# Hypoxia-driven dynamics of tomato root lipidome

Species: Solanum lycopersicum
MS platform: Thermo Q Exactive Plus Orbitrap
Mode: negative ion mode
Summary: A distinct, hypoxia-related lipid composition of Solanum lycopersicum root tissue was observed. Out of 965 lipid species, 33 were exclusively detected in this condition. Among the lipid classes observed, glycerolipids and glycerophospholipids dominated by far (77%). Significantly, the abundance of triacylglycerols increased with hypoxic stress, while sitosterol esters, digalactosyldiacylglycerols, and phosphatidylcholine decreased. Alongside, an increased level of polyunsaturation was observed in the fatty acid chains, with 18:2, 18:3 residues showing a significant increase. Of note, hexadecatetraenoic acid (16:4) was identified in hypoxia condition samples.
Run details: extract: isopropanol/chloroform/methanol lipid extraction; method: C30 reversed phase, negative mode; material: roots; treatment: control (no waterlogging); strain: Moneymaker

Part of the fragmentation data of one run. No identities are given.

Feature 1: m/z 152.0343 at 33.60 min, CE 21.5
70.8869  5, 70.8912  8, 120.8951  3, 122.0362  3, 152.0342  100

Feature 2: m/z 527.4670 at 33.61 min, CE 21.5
91.0204  2, 112.9843  4, 115.9193  3, 116.9270  2, 197.9226  2, 199.8504  5, 212.9101  10, 215.9347  3, 241.9135  14, 281.8536  2, 325.8415  3, 383.7946  3, 435.4193  4, 467.3346  1, 493.8837  1, 527.4666  100

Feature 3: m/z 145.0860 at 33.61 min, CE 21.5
71.0468  7, 71.0518  5, 71.0550  5, 83.0486  19, 99.0802  17, 99.9244  7, 100.9323  41, 101.0594  21, 101.9326  5, 115.9194  100, 116.9198  11, 116.9269  4, 145.0859  20

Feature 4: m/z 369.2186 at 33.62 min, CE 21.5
70.1003  36, 112.9848  6, 119.9068  4, 138.9981  4, 145.1908  4, 157.8452  4, 167.9650  4, 232.9866  27, 233.1658  57, 292.1033  4, 295.1815  100

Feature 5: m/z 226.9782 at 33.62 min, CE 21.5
68.9942  7, 112.9843  100

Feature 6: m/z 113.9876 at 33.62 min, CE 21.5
57.0330  3, 59.0486  4, 68.9943  100, 69.9976  92, 113.9876  18

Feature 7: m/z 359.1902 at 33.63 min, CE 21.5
106.0907  36, 112.9841  71, 114.1374  28, 233.1654  100, 295.1834  37

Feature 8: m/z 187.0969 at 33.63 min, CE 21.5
59.0124  3, 99.9243  7, 100.9325  3, 115.9195  4, 116.9273  4, 125.0594  2, 125.0959  43, 126.0997  3, 129.0549  3, 129.9349  2, 142.8972  17, 143.0708  3, 143.8979  16, 144.1666  2, 158.8921  24, 159.8928  30, 169.0863  3, 175.9420  2, 187.0970  100

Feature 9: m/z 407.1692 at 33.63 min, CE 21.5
68.9942  7, 112.9842  100

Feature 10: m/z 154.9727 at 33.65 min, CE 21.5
58.9900  9, 60.9856  25, 68.9942  15, 112.9843  100, 154.9729  4

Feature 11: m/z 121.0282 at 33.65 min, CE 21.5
50.3336  2, 57.5811  2, 58.6114  2, 63.4188  2, 66.1279  2, 69.7051  28, 94.0288  3, 97.2661  3, 121.0282  100

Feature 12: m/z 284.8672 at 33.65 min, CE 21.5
70.0349  16, 112.9845  7, 158.8897  8, 252.8771  100, 284.8674  5

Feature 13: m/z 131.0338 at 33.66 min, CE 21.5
55.9794  12, 60.9983  14, 70.0513  16, 85.0644  54, 87.0438  100, 99.9241  26, 113.9249  45, 131.0334  45

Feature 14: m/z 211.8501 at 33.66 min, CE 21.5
118.9230  6, 167.1067  4, 179.8585  100, 180.8583  51, 211.8491  13

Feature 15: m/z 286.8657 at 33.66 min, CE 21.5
112.9840  8, 160.8877  10, 254.8754  100, 255.8761  6, 286.8650  4

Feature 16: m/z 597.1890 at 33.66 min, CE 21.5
71.0510  14, 71.0550  8, 71.0581  4, 91.0209  4, 100.9323  20, 112.9840  17, 115.9195  46, 158.9746  100, 193.8788  4, 309.9006  4, 310.9024  5, 327.2345  3, 505.5027  5

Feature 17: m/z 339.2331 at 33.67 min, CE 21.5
163.1115  3, 339.2331  100

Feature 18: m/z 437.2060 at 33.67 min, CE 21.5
68.9942  9, 112.9843  100

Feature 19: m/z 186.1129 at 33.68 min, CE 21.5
99.9246  3, 112.9841  6, 125.0960  50, 142.0946  3, 142.8970  15, 158.8920  29, 186.1128  100

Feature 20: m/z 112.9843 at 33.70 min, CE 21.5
68.9078  3, 68.9943  100, 112.9843  9

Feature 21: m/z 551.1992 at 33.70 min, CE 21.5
68.9942  11, 112.9843  100

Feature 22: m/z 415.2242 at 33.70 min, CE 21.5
114.9682  34, 200.8510  56, 212.9103  100, 213.9109  80, 216.8444  40, 262.7777  34, 298.8511  39

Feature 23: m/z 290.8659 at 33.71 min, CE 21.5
164.8884  11, 258.8757  100

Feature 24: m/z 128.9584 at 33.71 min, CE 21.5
85.0281  100, 99.9242  30, 101.0233  42, 112.8993  31

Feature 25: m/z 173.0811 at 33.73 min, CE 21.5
59.0122  10, 70.9937  4, 70.9977  5, 76.9572  6, 78.9531  9, 99.9242  3, 111.0802  40, 111.9613  3, 112.9843  11, 127.1116  8, 128.8785  2, 129.0541  6, 129.0910  7, 154.8786  3, 155.0702  3, 155.8855  3, 156.8942  3, 157.8701  3, 162.1759  2, 173.0810  100

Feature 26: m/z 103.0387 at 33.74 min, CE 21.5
57.0331  100, 59.0122  5, 59.0487  27, 100.9244  5, 103.0385  17

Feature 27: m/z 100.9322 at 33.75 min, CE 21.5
57.0330  4, 100.9322  100

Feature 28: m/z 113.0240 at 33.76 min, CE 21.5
68.9943  100

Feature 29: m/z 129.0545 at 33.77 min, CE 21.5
50.0671  16, 61.9868  30, 85.0281  100, 101.0230  25, 129.0542  38

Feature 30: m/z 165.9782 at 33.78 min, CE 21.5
122.0233  1, 122.0598  1, 134.0056  1, 165.9781  100

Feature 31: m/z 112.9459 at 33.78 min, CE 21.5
68.9943  100

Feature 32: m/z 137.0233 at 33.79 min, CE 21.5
93.0331  93, 93.0441  16, 108.0200  19, 137.0233  100

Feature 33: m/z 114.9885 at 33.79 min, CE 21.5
68.9942  100, 71.0123  6, 71.0485  4, 97.9299  5, 99.9244  35, 114.9885  10

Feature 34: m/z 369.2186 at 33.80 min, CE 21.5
70.1005  32, 112.9848  5, 198.0835  4, 229.7907  5, 232.7468  4, 232.9869  21, 233.1658  57, 240.9451  5, 295.1817  100

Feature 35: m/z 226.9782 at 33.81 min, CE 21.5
68.9942  8, 112.9843  100

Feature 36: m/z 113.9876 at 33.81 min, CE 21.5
57.0330  3, 59.0488  5, 68.9943  100, 69.9976  92, 113.9877  18

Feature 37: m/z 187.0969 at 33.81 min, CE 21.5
59.0123  4, 99.9244  8, 112.9841  2, 115.9195  5, 116.9275  4, 125.0959  51, 126.0997  4, 127.9815  2, 129.9353  3, 141.1271  2, 142.8970  19, 142.9434  3, 143.1064  2, 143.8976  17, 146.0110  2, 158.8919  26, 159.8930  30, 187.0970  100

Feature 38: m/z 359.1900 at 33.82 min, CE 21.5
60.0504  25, 112.9845  60, 132.1046  25, 217.1439  26, 233.1657  100, 295.1826  37, 359.1856  49

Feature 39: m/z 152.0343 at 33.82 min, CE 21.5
122.0360  4, 126.8800  2, 135.8651  2, 152.0343  100

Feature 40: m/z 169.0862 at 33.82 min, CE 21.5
61.8981  5, 71.0223  5, 71.0487  10, 83.0489  6, 84.9579  5, 97.0645  11, 122.1459  5, 125.0596  15, 125.0959  100, 169.0864  51

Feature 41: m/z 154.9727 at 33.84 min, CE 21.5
58.9899  11, 60.9856  27, 68.9942  17, 112.9843  100, 154.9726  3

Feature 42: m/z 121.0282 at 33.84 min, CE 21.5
51.5332  2, 69.7038  6, 69.7080  25, 82.4925  3, 82.9468  2, 94.0281  3, 101.7462  3, 121.0282  100

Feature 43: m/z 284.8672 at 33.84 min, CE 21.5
112.9840  7, 158.8898  9, 252.8771  100, 252.9038  4, 284.8672  3

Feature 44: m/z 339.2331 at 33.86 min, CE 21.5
163.1115  4, 339.2330  100

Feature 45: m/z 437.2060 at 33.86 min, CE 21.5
68.9943  10, 112.9843  100

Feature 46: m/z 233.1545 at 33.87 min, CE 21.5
83.0488  2, 100.9247  2, 112.9842  12, 137.0031  2, 138.9989  47, 144.9510  1, 157.8842  8, 158.8923  7, 159.8930  9, 176.9407  2, 188.9422  10, 189.9410  2, 200.8660  6, 200.9394  29, 201.8643  4, 201.9402  29, 205.8512  1, 233.1555  100

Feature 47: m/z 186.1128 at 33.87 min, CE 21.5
112.9842  4, 125.0959  47, 134.9084  2, 142.8973  15, 158.8921  24, 169.0858  3, 186.1128  100

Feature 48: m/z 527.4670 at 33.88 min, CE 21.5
54.0206  1, 62.0806  1, 88.0379  1, 91.0210  2, 93.0165  2, 112.9842  4, 115.9198  2, 116.9272  2, 197.9231  2, 199.8506  4, 212.9106  12, 215.9339  3, 241.9138  13, 242.9481  1, 255.9175  1, 271.7973  1, 281.8545  3, 325.8438  3, 435.4226  3, 527.4666  100

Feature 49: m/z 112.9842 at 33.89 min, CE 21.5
68.9075  4, 68.9942  100, 112.9843  10

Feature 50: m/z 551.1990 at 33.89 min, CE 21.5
68.9942  11, 112.9842  100

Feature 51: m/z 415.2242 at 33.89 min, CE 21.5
112.9845  67, 158.8994  42, 212.9096  100, 213.9120  80, 242.9147  54, 298.8515  42, 375.1488  42, 383.2365  43

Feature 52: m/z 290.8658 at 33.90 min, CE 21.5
164.8880  11, 258.8759  100

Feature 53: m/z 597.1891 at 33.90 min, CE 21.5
91.0208  4, 100.9321  22, 112.9843  15, 115.9195  51, 152.9341  4, 158.9746  100, 208.2409  4, 505.4948  5

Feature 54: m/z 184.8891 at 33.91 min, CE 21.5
140.8988  62, 141.0908  37, 156.8938  100, 184.8889  22

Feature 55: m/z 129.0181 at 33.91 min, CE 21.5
61.9868  40, 71.0472  39, 71.0526  79, 71.0559  54, 85.0280  100, 129.0180  31

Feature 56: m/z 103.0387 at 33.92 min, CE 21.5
54.0069  4, 57.0331  100, 59.0487  30, 100.9248  7, 103.0387  20

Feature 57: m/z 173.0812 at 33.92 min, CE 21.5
57.0330  4, 59.0123  11, 70.0032  28, 76.9576  4, 78.9532  9, 111.0801  50, 112.9843  17, 127.1115  5, 129.0533  3, 129.0907  6, 129.8781  4, 155.8863  7, 156.8940  6, 173.0811  100

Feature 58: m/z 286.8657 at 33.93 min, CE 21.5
112.9842  10, 160.8883  10, 254.8755  100, 286.8663  4

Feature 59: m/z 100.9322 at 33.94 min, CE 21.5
57.0330  5, 62.0259  2, 84.0364  2, 100.9321  100

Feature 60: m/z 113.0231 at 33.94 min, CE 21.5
68.9943  100

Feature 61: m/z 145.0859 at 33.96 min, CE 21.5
69.9211  23, 83.0487  21, 99.0802  13, 99.9244  7, 100.9323  37, 101.0593  22, 115.9194  100, 116.9193  10, 116.9270  5, 145.0859  17

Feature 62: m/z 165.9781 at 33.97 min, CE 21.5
70.0997  1, 82.9933  1, 97.0453  1, 134.0060  1, 161.0421  1, 165.9781  100

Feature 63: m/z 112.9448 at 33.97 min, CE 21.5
68.9943  100
